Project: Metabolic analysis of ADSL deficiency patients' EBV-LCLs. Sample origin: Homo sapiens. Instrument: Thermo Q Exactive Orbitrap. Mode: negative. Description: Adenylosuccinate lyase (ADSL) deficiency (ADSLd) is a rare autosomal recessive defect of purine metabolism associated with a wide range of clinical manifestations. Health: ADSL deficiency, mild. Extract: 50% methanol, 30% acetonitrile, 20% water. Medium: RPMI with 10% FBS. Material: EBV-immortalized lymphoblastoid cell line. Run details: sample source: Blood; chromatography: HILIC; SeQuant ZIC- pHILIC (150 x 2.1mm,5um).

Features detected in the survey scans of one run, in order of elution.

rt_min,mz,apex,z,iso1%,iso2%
1.39,834.588,2.3e5,-,-,-
1.39,854.592,1.3e5,-,-,-
1.39,699.499,1.2e5,-,-,-
1.39,315.254,1.0e5,-,-,-
1.39,644.599,9.1e4,-,-,-
1.39,860.604,8.8e4,-,-,-
1.39,852.578,8.8e4,-,-,-
1.39,873.672,8.6e4,-,-,-
1.39,355.286,7.7e4,-,-,-
1.39,225.186,7.6e4,-,-,-
1.41,867.561,2.1e5,-,-,-
1.41,223.028,1.7e5,-,-,-
1.41,207.139,1.7e5,-,-,-
1.41,388.156,1.6e5,1,37,-
1.41,235.134,9.7e4,-,-,-
1.41,240.059,8.6e4,-,-,-
1.41,197.155,7.6e4,-,-,-
1.41,285.207,6.8e4,-,-,-
1.43,239.060,5.8e5,-,-,-
1.43,253.145,5.0e5,1,12,-
1.43,458.240,4.1e5,1,22,-
1.43,311.187,3.8e5,-,-,-
1.43,193.100,2.8e5,-,-,-
1.43,269.140,1.8e5,-,-,-
1.43,329.234,1.8e5,-,-,-
1.43,761.548,1.6e5,1,53,-
1.43,840.540,1.4e5,-,-,-
1.43,816.540,1.3e5,1,66,-
1.43,789.522,1.1e5,-,-,-
1.43,130.931,1.1e5,-,-,-
1.43,221.155,9.7e4,-,-,-
1.43,327.255,8.5e4,-,-,-
1.43,781.545,7.7e4,-,-,-
1.43,390.240,7.6e4,-,-,-
1.43,417.227,6.8e4,-,-,-
1.45,431.221,3.3e5,1,26,37
1.45,205.160,3.0e5,-,-,-
1.45,599.321,2.8e5,1,35,-
1.45,735.532,1.9e5,-,-,-
1.45,135.066,1.7e5,-,-,-
